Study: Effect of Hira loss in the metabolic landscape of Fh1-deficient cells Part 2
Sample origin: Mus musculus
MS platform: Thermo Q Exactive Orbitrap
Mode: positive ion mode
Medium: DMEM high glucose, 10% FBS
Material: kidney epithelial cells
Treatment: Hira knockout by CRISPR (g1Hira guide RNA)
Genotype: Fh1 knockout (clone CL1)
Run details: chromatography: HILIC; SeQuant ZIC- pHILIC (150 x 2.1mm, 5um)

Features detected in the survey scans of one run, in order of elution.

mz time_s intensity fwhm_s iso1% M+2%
340.190 913 6.9e5 14 19 -
191.077 913 3.8e5 18 - -
195.088 913 3.6e5 91 - -
212.127 913 2.5e5 17 - -
191.103 913 1.7e5 14 - -
569.288 913 1.7e5 14 - -
212.106 914 7.0e5 47 - -
148.110 914 6.4e5 11 - -
289.053 914 3.5e5 20 - -
188.176 914 3.2e5 46 - -
714.725 914 2.9e5 9 - -
617.948 914 2.4e5 15 - -
101.107 914 1.6e5 15 - -
881.606 914 1.6e5 13 - -
509.090 914 1.4e5 17 - -
831.029 915 4.1e5 16 - -
714.642 915 2.7e5 11 - -
196.080 915 2.4e5 32 - -
212.065 915 2.1e5 15 - -
511.155 915 1.9e5 14 - -
183.078 915 1.6e5 351 - -
112.076 915 1.6e5 17 - -
180.159 915 1.5e5 43 - -
129.139 917 2.9e5 15 - -
212.109 917 2.7e5 34 - -
203.223 917 2.1e5 14 - -
779.608 917 2.0e5 11 - -
267.071 917 1.5e5 19 - -
358.177 917 1.3e5 9 - -
212.087 918 6.5e5 88 - -
831.114 918 4.4e5 10 - -
128.071 918 3.1e5 46 - -
361.222 918 1.4e5 298 - -
405.172 918 1.3e5 19 - -
212.081 919 2.9e5 28 - -
235.080 919 2.8e5 39 - -
387.030 919 2.0e5 25 - -
212.073 919 1.5e5 13 - -
98.984 920 7.3e5 10 - -
157.170 920 5.0e5 228 - -
250.051 920 3.0e5 38 - -
212.112 920 1.9e5 16 - -
445.165 922 2.6e5 31 - -
399.144 922 2.2e5 25 - -
212.010 922 1.7e5 57 - -
212.063 923 2.5e5 9 - -
763.401 924 3.1e5 10 - -
212.081 924 2.1e5 42 - -
98.984 925 6.6e5 9 - -
216.066 925 1.3e5 41 - -
262.907 928 1.6e5 15 - -
244.140 929 2.4e5 15 - -
212.012 931 1.3e5 112 - -
252.163 932 8.0e5 14 28 -
175.138 933 1.9e5 10 - -
202.180 933 1.3e5 22 - -
175.109 934 4.5e5 16 - -
332.005 934 3.6e5 330 - -
175.184 934 2.3e5 8 - -
175.102 934 1.7e5 18 - -
215.023 934 1.6e5 335 - -
826.767 934 1.6e5 16 - -
329.159 934 1.3e5 284 - -
98.984 936 7.8e5 36 - -
830.945 936 4.3e5 6 - -
175.106 936 4.2e5 8 - -
70.064 936 2.7e5 13 - -
617.822 936 1.9e5 6 - -
175.133 936 1.7e5 14 - -
107.070 936 1.6e5 288 - -
212.077 936 1.5e5 9 - -
130.097 937 7.8e5 18 - -
368.196 937 6.3e5 16 16 -
175.125 937 5.2e5 19 - -
830.860 937 2.8e5 13 - -
175.094 937 2.3e5 16 - -
175.091 937 2.0e5 11 - -
197.101 938 1.4e6 16 - -
158.092 938 8.6e5 16 - -
129.139 938 3.1e5 14 - -
763.171 938 2.4e5 15 - -
597.294 938 2.3e5 16 - -
767.101 938 1.4e5 11 - -
709.086 939 2.7e5 13 - -
203.223 939 2.5e5 9 - -
157.108 939 1.9e5 21 - -
116.071 941 5.6e5 18 - -
349.230 941 5.4e5 11 - -
295.078 941 4.3e5 16 - -
831.196 941 3.1e5 28 - -
127.098 941 3.1e5 14 - -
708.729 941 2.9e5 9 - -
317.060 941 2.9e5 15 - -
238.115 941 1.7e5 11 - -
349.117 941 1.4e5 79 - -
328.011 942 1.1e6 331 - -
708.944 942 4.4e5 13 - -
763.245 942 4.1e5 11 - -
763.476 942 3.2e5 14 - -
709.016 942 3.1e5 8 - -
714.641 942 2.8e5 8 - -
219.083 942 2.7e5 13 - -
112.087 942 1.8e5 32 - -
256.165 942 1.5e5 118 - -
826.597 942 1.5e5 11 129 -
763.554 943 2.8e5 14 - -
661.548 943 1.6e5 13 - -
661.748 943 1.6e5 32 - -
618.072 944 1.7e5 6 - -
714.559 944 1.6e5 15 - -
763.091 944 1.5e5 9 - -
101.071 944 1.4e5 82 - -
175.148 944 1.3e5 18 - -
191.128 944 1.3e5 291 - -
400.223 949 1.9e5 13 - -
661.882 953 1.6e5 18 - -
661.748 956 1.3e5 10 - -
827.099 960 1.6e5 18 - -
661.681 961 1.6e5 40 - -
158.081 961 1.6e5 322 - -
212.078 962 1.3e5 32 - -
827.185 964 1.3e5 18 - -
203.007 965 1.9e5 104 - -
156.077 965 1.5e5 99 - -
714.724 966 1.9e5 18 - -
763.324 969 3.0e5 28 - -
763.633 970 1.9e5 45 - -
98.984 971 7.7e5 8 - -
831.112 971 3.0e5 15 - -
708.873 971 2.4e5 17 - -
814.410 971 1.7e5 8 - -
763.708 975 1.3e5 19 - -
218.984 976 1.3e5 50 - -
123.040 978 3.9e5 206 - -
164.067 978 3.4e5 198 - -
212.080 979 1.5e5 29 - -
87.044 979 1.3e5 115 - -
218.186 980 3.4e5 58 - -
212.127 980 1.7e5 36 - -
144.066 980 1.5e5 210 - -
98.984 982 7.8e5 18 - -
826.768 982 1.7e5 33 - -
661.749 983 1.7e5 19 - -
277.199 983 1.4e5 218 - -
217.107 988 3.1e5 359 - -
830.862 988 1.3e5 17 - -
661.815 989 1.5e5 10 - -
708.943 993 3.2e5 8 - -
709.015 996 2.3e5 10 - -
763.171 996 1.7e5 21 - -
98.984 997 7.1e5 8 - -
212.081 999 1.5e5 15 - -
763.555 1001 2.7e5 12 - -
111.067 1001 1.6e5 195 - -
212.062 1001 1.4e5 8 - -
172.097 1003 1.4e5 140 - -
709.088 1005 1.8e5 10 - -
177.054 1005 1.5e5 248 - -
251.000 1008 1.1e6 388 - -
98.984 1008 7.4e5 11 - -
276.196 1008 6.7e5 256 - -
149.023 1008 4.9e5 326 - -
708.801 1010 3.8e5 8 - -
661.680 1010 1.8e5 10 - -
708.658 1010 1.4e5 11 - -
831.447 1010 1.3e5 27 - -
142.948 1011 6.5e5 111 - -
354.035 1014 1.5e5 106 - -
98.984 1015 7.8e5 9 - -
347.170 1015 2.9e5 311 21 -
200.172 1017 2.7e5 261 - -
708.729 1019 2.2e5 18 - -
708.944 1020 1.7e5 14 - -
162.076 1021 1.8e5 297 - -
252.997 1024 7.2e5 387 - -
445.165 1024 2.6e5 92 - -
262.907 1026 3.2e5 109 - -
288.225 1026 2.6e5 203 - -
763.401 1026 2.5e5 11 - -
212.126 1026 1.7e5 42 - -
287.149 1026 1.5e5 105 - -
180.159 1028 1.3e5 121 - -
709.088 1029 1.8e5 10 - -
708.660 1029 1.4e5 8 - -
279.159 1030 3.4e5 347 - -
826.850 1030 1.5e5 26 - -
95.060 1031 1.8e5 224 - -
763.246 1031 1.7e5 24 - -
305.251 1033 5.2e5 237 11 -
346.031 1034 3.4e5 297 - -
332.185 1034 1.4e5 115 - -
330.008 1035 1.0e6 439 - -
224.128 1035 1.3e5 119 - -
98.984 1037 7.8e5 20 - -
708.944 1038 2.2e5 13 - -
831.030 1040 3.1e5 8 - -
221.138 1040 1.5e5 292 - -
708.729 1040 1.4e5 8 - -
111.117 1042 6.3e5 257 - -
241.154 1042 5.8e5 317 - -
